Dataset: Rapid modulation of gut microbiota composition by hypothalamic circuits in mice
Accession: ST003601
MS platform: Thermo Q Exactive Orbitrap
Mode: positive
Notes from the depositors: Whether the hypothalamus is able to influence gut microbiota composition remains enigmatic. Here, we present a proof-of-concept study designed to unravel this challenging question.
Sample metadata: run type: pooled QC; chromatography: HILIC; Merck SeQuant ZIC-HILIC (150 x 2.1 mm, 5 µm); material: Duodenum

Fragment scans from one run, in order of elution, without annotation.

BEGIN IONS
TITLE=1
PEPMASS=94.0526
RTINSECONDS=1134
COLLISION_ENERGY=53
83.558 54
70.879 46
67.627 52
63.141 47
62.455 42
58.773 52
54.793 51
52.018 100
50.494 43
END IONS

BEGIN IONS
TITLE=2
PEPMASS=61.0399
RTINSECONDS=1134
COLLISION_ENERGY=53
61.040 100
52.453 12
50.321 12
END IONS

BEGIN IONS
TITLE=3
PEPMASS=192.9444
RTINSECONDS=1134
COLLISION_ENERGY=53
165.678 59
144.728 59
118.718 54
92.001 100
89.034 51
56.964 51
51.875 43
END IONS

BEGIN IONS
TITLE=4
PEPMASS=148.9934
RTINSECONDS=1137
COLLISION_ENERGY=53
118.968 58
107.967 100
92.006 56
82.920 69
END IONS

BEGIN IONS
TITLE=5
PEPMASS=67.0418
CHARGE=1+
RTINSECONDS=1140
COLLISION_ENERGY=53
63.703 84
62.976 77
55.612 100
END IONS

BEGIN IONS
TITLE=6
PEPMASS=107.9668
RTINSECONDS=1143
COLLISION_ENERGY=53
63.000 100
53.927 70
END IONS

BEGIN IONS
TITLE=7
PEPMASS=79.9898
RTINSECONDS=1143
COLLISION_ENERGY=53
71.073 100
66.992 86
57.979 89
53.443 71
END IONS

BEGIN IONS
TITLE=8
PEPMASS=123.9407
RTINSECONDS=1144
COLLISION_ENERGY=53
92.001 72
77.091 100
59.068 39
END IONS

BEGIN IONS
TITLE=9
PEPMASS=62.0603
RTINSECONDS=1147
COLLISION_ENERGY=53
62.060 100
END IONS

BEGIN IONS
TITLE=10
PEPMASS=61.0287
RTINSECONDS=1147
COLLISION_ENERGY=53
61.029 100
51.401 26
50.474 24
END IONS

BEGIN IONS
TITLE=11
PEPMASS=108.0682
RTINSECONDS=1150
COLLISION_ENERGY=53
96.735 70
80.702 100
74.672 64
63.000 84
54.043 73
51.873 60
END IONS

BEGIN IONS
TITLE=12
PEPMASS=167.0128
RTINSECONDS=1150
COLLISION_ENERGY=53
121.084 100
104.058 24
73.989 16
END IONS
